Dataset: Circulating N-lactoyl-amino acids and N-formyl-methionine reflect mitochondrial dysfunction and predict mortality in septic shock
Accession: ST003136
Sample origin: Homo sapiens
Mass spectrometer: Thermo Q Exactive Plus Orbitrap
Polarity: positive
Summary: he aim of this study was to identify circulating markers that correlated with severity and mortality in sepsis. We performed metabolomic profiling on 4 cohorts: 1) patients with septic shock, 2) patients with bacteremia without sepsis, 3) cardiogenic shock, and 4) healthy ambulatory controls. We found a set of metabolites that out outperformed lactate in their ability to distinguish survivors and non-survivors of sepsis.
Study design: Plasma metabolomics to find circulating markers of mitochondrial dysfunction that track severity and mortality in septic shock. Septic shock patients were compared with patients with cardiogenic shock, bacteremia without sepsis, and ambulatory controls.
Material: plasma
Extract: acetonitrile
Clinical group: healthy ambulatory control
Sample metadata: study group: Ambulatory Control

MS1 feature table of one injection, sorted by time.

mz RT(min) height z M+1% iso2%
128.045 3.72 7.1e4 - - -
364.552 3.72 7.0e4 - - -
312.547 3.72 6.7e4 - - -
126.022 3.72 6.7e4 - - -
93.065 3.72 6.4e4 - - -
140.046 3.72 5.8e4 - - -
392.050 3.72 5.8e4 - - -
877.070 3.72 5.8e4 1 47 -
126.055 3.72 5.8e4 - - -
271.227 3.72 5.7e4 - - -
118.050 3.72 5.5e4 - - -
145.061 3.72 5.3e4 - - -
167.107 3.72 5.2e4 - - -
111.044 3.72 5.0e4 - - -
714.565 3.72 4.9e4 - - -
79.894 3.72 4.7e4 - - -
552.559 3.72 4.6e4 - - -
168.033 3.72 4.2e4 - - -
154.050 3.72 4.2e4 - - -
715.128 3.72 4.1e4 - - -
343.041 3.72 3.8e4 - - -
346.038 3.72 3.8e4 - - -
96.044 3.72 3.5e4 - - -
108.081 3.72 3.5e4 - - -
173.092 3.72 3.2e4 - - -
279.232 3.72 3.1e4 - - -
193.122 3.72 3.1e4 - - -
188.128 3.74 5.3e5 - - -
217.107 3.74 3.1e5 - - -
142.123 3.74 2.8e5 - - -
203.048 3.74 2.8e5 - - -
153.041 3.74 2.0e5 - - -
146.081 3.74 1.7e5 - - -
160.097 3.74 1.5e5 - - -
124.112 3.74 1.2e5 - - -
153.091 3.74 1.2e5 - - -
235.118 3.74 1.1e5 - - -
170.970 3.74 1.1e5 - - -
204.087 3.74 1.0e5 - - -
125.096 3.74 9.9e4 - - -
127.075 3.74 9.2e4 - - -
107.086 3.74 8.9e4 - - -
152.107 3.74 8.6e4 - - -
168.102 3.74 8.0e4 - - -
173.081 3.74 7.8e4 - - -
141.066 3.74 7.2e4 - - -
252.144 3.74 7.0e4 - - -
186.076 3.74 6.6e4 - - -
171.102 3.74 5.0e4 - - -
81.070 3.74 5.0e4 - - -
168.066 3.74 4.6e4 - - -
113.046 3.74 4.5e4 - - -
95.086 3.74 4.3e4 - - -
113.060 3.74 3.5e4 - - -
137.060 3.74 3.3e4 - - -
172.133 3.74 3.1e4 - - -
255.098 3.76 6.6e5 - - -
182.048 3.76 1.5e5 - - -
144.982 3.76 1.3e5 - - -
123.055 3.76 8.9e4 - - -
97.076 3.76 6.5e4 - - -
146.980 3.76 6.4e4 - - -
204.123 3.76 4.3e4 - - -
268.102 3.76 3.4e4 - - -
109.028 3.76 3.3e4 - - -
95.024 3.76 3.2e4 - - -
196.060 3.78 5.3e5 1 9 -
466.316 3.78 4.6e5 1 26 -
85.028 3.78 3.1e5 - - -
361.166 3.78 2.7e5 1 24 -
430.295 3.78 2.0e5 1 28 -
448.306 3.78 2.0e5 1 23 -
99.055 3.78 1.8e5 - - -
278.033 3.78 1.3e5 - - -
483.343 3.78 1.2e5 - - -
344.139 3.78 1.2e5 1 23 39
412.284 3.78 7.5e4 - - -
176.128 3.78 7.1e4 - - -
301.118 3.78 5.5e4 - - -
154.061 3.78 4.7e4 - - -
85.065 3.78 4.2e4 - - -
102.066 3.78 4.0e4 - - -
271.092 3.78 4.0e4 - - -
293.098 3.78 3.1e4 - - -
254.220 3.80 5.1e5 - - -
150.113 3.80 2.1e5 - - -
256.224 3.80 1.7e5 - - -
187.096 3.80 1.1e5 - - -
247.168 3.80 8.1e4 - - -
111.092 3.80 6.6e4 - - -
221.041 3.80 4.0e4 - - -
383.147 3.80 3.4e4 - - -
252.125 3.80 3.4e4 - - -
188.071 3.80 3.2e4 - - -
180.102 3.82 2.0e5 - - -
244.066 3.82 1.9e5 - - -
184.060 3.82 6.7e4 - - -
243.069 3.82 4.3e4 - - -
146.118 3.84 8.7e5 1 7 -
100.022 3.84 3.3e5 - - -
147.030 3.84 3.0e5 - - -
148.023 3.84 2.5e5 - - -
266.139 3.84 1.5e5 - - -
274.119 3.84 1.2e5 - - -
176.103 3.84 9.6e4 - - -
219.043 3.84 8.6e4 - - -
189.069 3.84 8.6e4 - - -
275.160 3.84 8.2e4 - - -
186.113 3.84 8.1e4 - - -
182.081 3.84 7.8e4 - - -
155.070 3.84 6.7e4 - - -
154.086 3.84 5.8e4 - - -
212.113 3.84 5.7e4 - - -
277.209 3.84 5.3e4 - - -
279.159 3.84 5.2e4 - - -
226.107 3.84 5.1e4 - - -
290.105 3.84 4.7e4 - - -
275.095 3.84 4.2e4 - - -
159.047 3.84 3.4e4 - - -
219.068 3.84 3.0e4 - - -
100.112 3.86 6.0e5 1 7 -
162.055 3.86 3.5e5 - - -
337.142 3.86 3.3e5 - - -
206.118 3.86 2.7e5 1 12 -
112.039 3.86 1.9e5 - - -
299.139 3.86 1.3e5 1 18 -
256.821 3.86 1.3e5 - - -
157.076 3.86 1.1e5 - - -
408.180 3.86 1.1e5 1 23 -
203.081 3.86 1.0e5 - - -
254.824 3.86 9.3e4 - - -
118.065 3.86 9.1e4 - - -
314.779 3.86 8.0e4 - - -
270.134 3.86 7.8e4 - - -
316.087 3.86 7.6e4 - - -
176.092 3.86 7.4e4 - - -
364.142 3.86 6.8e4 - - -
312.155 3.86 6.7e4 - - -
180.087 3.86 6.6e4 - - -
251.075 3.86 6.1e4 - - -
202.050 3.86 5.3e4 - - -
239.106 3.86 5.2e4 - - -
341.008 3.86 4.8e4 - - -
315.080 3.86 4.6e4 - - -
257.149 3.86 4.2e4 - - -
239.058 3.86 4.1e4 - - -
322.106 3.86 4.1e4 - - -
225.005 3.86 3.9e4 - - -
372.738 3.86 3.8e4 - - -
314.196 3.86 3.8e4 - - -
218.133 3.86 3.6e4 - - -
223.985 3.86 3.5e4 - - -
176.001 3.86 3.5e4 - - -
374.735 3.86 3.3e4 - - -
158.067 3.86 3.2e4 - - -
260.043 3.86 3.2e4 - - -
388.712 3.86 3.1e4 - - -
178.053 3.86 3.0e4 - - -
137.046 3.88 3.0e5 - - -
104.071 3.88 2.8e5 - - -
298.115 3.88 2.5e5 - - -
302.196 3.88 1.5e5 1 16 -
166.072 3.88 1.4e5 - - -
89.035 3.88 1.4e5 - - -
221.092 3.88 1.2e5 - - -
271.075 3.88 1.1e5 - - -
343.006 3.88 1.0e5 - - -
98.919 3.88 9.2e4 - - -
112.896 3.88 7.1e4 - - -
310.165 3.88 7.0e4 - - -
718.022 3.88 6.2e4 - - -
134.060 3.88 6.1e4 - - -
188.092 3.88 5.8e4 - - -
250.988 3.88 5.6e4 - - -
316.776 3.88 5.2e4 - - -
269.088 3.88 5.1e4 - - -
249.021 3.88 4.5e4 - - -
312.782 3.88 4.4e4 - - -
222.076 3.88 4.4e4 - - -
217.155 3.88 3.8e4 - - -
142.061 3.88 3.8e4 - - -
209.117 3.88 3.7e4 - - -
268.152 3.88 3.1e4 - - -
181.999 3.88 2.9e4 - - -
82.945 3.90 3.9e5 - - -
96.922 3.90 2.7e5 - - -
345.003 3.90 7.8e4 - - -
172.072 3.90 6.0e4 - - -
162.058 3.90 5.9e4 - - -
170.081 3.90 5.8e4 - - -
217.068 3.90 5.1e4 - - -
263.139 3.90 5.0e4 - - -
720.019 3.90 4.4e4 - - -
716.025 3.90 4.3e4 - - -
287.100 3.90 4.0e4 - - -
223.088 3.90 3.9e4 - - -
152.057 3.90 3.1e4 - - -
714.028 3.90 3.0e4 - - -
125.071 3.93 1.9e5 - - -
198.862 3.93 1.8e5 - - -
196.865 3.93 1.7e5 - - -
134.027 3.93 1.6e5 - - -
138.907 3.93 1.3e5 - - -
140.904 3.93 8.5e4 - - -
263.103 3.93 6.5e4 - - -
258.818 3.93 6.3e4 - - -
347.961 3.93 5.9e4 - - -
237.087 3.93 5.7e4 - - -
88.022 3.93 5.6e4 - - -
200.859 3.93 5.3e4 - - -
272.795 3.93 5.1e4 - - -
349.958 3.93 4.5e4 - - -
352.916 3.93 4.0e4 - - -
270.798 3.93 3.9e4 - - -
214.836 3.93 3.7e4 - - -
330.753 3.93 3.7e4 - - -
354.913 3.93 3.4e4 - - -
347.000 3.93 3.3e4 - - -
276.196 3.93 3.3e4 - - -
722.978 3.93 3.2e4 - - -
448.197 3.95 3.2e5 1 25 -
219.084 3.95 2.0e5 - - -
290.160 3.95 1.0e5 - - -
313.101 3.95 3.9e4 - - -
537.879 3.95 3.8e4 - - -
212.839 3.95 3.8e4 - - -
294.957 3.95 3.0e4 - - -
257.099 3.95 2.9e4 - - -
189.073 3.97 3.6e5 - - -
224.074 3.97 1.0e5 - - -
317.056 3.97 5.9e4 - - -
300.181 3.97 5.3e4 - - -
104.992 3.99 2.5e5 - - -
216.077 3.99 6.0e4 - - -
176.038 3.99 5.0e4 - - -
275.106 3.99 4.5e4 - - -
307.020 4.01 4.0e5 - - -
160.133 4.01 1.7e5 - - -
73.076 4.01 1.6e5 - - -
251.128 4.01 1.1e5 - - -
462.197 4.01 7.3e4 - - -
199.180 4.01 5.3e4 - - -
128.954 4.01 4.5e4 - - -
269.138 4.01 4.2e4 - - -
195.088 4.01 2.9e4 - - -
244.154 4.03 4.4e5 1 15 -
147.063 4.03 1.0e5 - - -
189.086 4.03 7.4e4 - - -
467.152 4.03 7.1e4 - - -
112.087 4.03 3.6e4 - - -
462.233 4.03 3.4e4 - - -
265.035 4.05 4.0e5 - - -
395.195 4.05 8.7e4 - - -
491.107 4.05 8.3e4 - - -
87.055 4.05 6.9e4 - - -
422.195 4.05 4.3e4 - - -
206.095 4.07 9.3e5 - - -
130.065 4.07 9.2e5 1 11 -
175.071 4.07 7.2e5 - - -
86.096 4.07 7.2e5 - - -
701.204 4.07 7.0e5 1 25 -
138.055 4.07 6.9e5 1 7 -
146.118 4.07 6.7e5 1 8 -
170.060 4.07 6.5e5 - - -
475.133 4.07 6.5e5 1 33 -
117.057 4.07 5.2e5 1 10 -
157.076 4.07 5.2e5 - - -
114.091 4.07 4.9e5 - - -
679.222 4.07 4.8e5 1 39 -
291.031 4.07 4.7e5 - - -
143.073 4.07 3.9e5 - - -
189.068 4.07 3.3e5 - - -
333.078 4.07 3.1e5 - - -
115.054 4.07 3.0e5 - - -
453.151 4.07 3.0e5 - - -
338.150 4.07 2.8e5 - - -
175.086 4.07 2.7e5 - - -
296.149 4.07 2.5e5 - - -
218.092 4.07 2.3e5 - - -
206.117 4.07 2.3e5 - - -
158.084 4.07 2.0e5 - - -
142.065 4.07 1.9e5 - - -
83.060 4.07 1.9e5 - - -
160.076 4.07 1.7e5 - - -
360.132 4.07 1.6e5 - - -
221.092 4.07 1.5e5 - - -
219.076 4.07 1.4e5 - - -
290.035 4.07 1.3e5 - - -
380.256 4.07 1.3e5 - - -
201.065 4.07 1.1e5 - - -
263.150 4.07 1.1e5 - - -
349.052 4.07 1.1e5 - - -
462.088 4.07 1.1e5 - - -
314.147 4.07 8.0e4 - - -
376.105 4.07 6.9e4 - - -
447.142 4.07 6.6e4 - - -
784.583 4.07 6.3e4 - - -
89.038 4.07 5.4e4 - - -
93.021 4.07 4.2e4 - - -
131.081 4.07 4.2e4 - - -
324.158 4.07 3.7e4 - - -
91.054 4.09 7.9e5 - - -
74.024 4.09 1.9e5 - - -
228.076 4.09 1.4e5 - - -
463.085 4.09 1.4e5 - - -
399.133 4.09 1.3e5 - - -
176.128 4.09 9.9e4 - - -
244.050 4.09 8.3e4 - - -
312.155 4.09 7.6e4 - - -
782.567 4.09 6.9e4 1 58 -
116.082 4.09 6.8e4 - - -
625.205 4.09 6.1e4 - - -
128.082 4.09 5.7e4 - - -
378.240 4.09 5.1e4 - - -
127.087 4.09 4.8e4 - - -
104.058 4.11 7.0e5 - - -
359.111 4.11 6.2e5 1 13 -
207.112 4.11 3.7e5 - - -
358.115 4.11 1.8e5 - - -
128.107 4.11 1.3e5 - - -
119.073 4.11 1.1e5 - - -
307.005 4.11 1.1e5 - - -
501.198 4.11 9.5e4 - - -
174.112 4.11 9.4e4 - - -
307.144 4.11 8.9e4 - - -
156.102 4.11 8.6e4 - - -
164.924 4.11 8.6e4 - - -
786.599 4.11 8.6e4 1 59 -
235.071 4.11 7.6e4 - - -
206.067 4.11 6.1e4 - - -
194.102 4.11 5.9e4 - - -
334.137 4.11 5.8e4 - - -
163.054 4.11 5.8e4 - - -
780.550 4.11 4.3e4 - - -
167.083 4.13 9.8e5 1 8 8
94.065 4.13 6.0e5 - - -
190.086 4.13 5.7e5 - - -
144.102 4.13 5.4e5 - - -
192.105 4.13 3.3e5 - - -
436.122 4.13 3.0e5 - - -
104.071 4.13 2.9e5 - - -
77.038 4.13 2.8e5 - - -
175.079 4.13 2.5e5 - - -
93.070 4.13 2.1e5 - - -
758.569 4.13 2.0e5 1 34 -
102.046 4.13 1.8e5 - - -
148.076 4.13 1.7e5 - - -
285.075 4.13 1.6e5 - - -
173.081 4.13 1.4e5 - - -
105.070 4.13 1.3e5 - - -
428.172 4.13 1.3e5 - - -
188.049 4.13 1.2e5 - - -
288.086 4.13 1.1e5 - - -
662.192 4.13 1.1e5 - - -
155.045 4.13 1.0e5 - - -
263.139 4.13 1.0e5 - - -
99.067 4.13 1.0e5 - - -
174.055 4.13 9.9e4 - - -
431.183 4.13 9.4e4 - - -
104.062 4.13 9.2e4 - - -
224.095 4.13 9.1e4 - - -
174.998 4.13 8.5e4 - - -
760.582 4.13 8.3e4 - - -
236.030 4.13 7.9e4 - - -
110.071 4.13 7.8e4 - - -
392.287 4.13 7.5e4 - - -
145.076 4.13 7.2e4 - - -
98.096 4.13 7.0e4 - - -
214.089 4.13 6.6e4 - - -
147.113 4.13 6.0e4 - - -
164.074 4.13 4.9e4 - - -
87.046 4.13 3.6e4 - - -
253.056 4.15 5.5e5 1 17 -
136.076 4.15 4.4e5 - - -
85.028 4.15 3.5e5 - - -
247.048 4.15 3.4e5 - - -
234.167 4.15 3.0e5 - - -
397.110 4.15 2.4e5 - - -
236.171 4.15 1.8e5 - - -
479.127 4.15 1.5e5 - - -
203.053 4.15 1.5e5 - - -
158.118 4.15 1.5e5 - - -
226.024 4.15 1.2e5 - - -
204.042 4.15 1.1e5 - - -
156.077 4.15 1.1e5 - - -
308.172 4.15 1.1e5 - - -
623.182 4.15 9.9e4 - - -
289.071 4.15 8.8e4 - - -
477.213 4.15 8.2e4 - - -
89.071 4.15 6.1e4 - - -
71.049 4.15 5.7e4 - - -
457.161 4.15 4.9e4 - - -
101.035 4.15 4.6e4 - - -
226.082 4.17 2.5e5 - - -
161.038 4.17 1.3e5 - - -
494.080 4.17 9.7e4 - - -
646.416 4.17 8.9e4 - - -
233.151 4.17 8.3e4 - - -
455.069 4.17 7.4e4 - - -
386.124 4.17 7.3e4 - - -
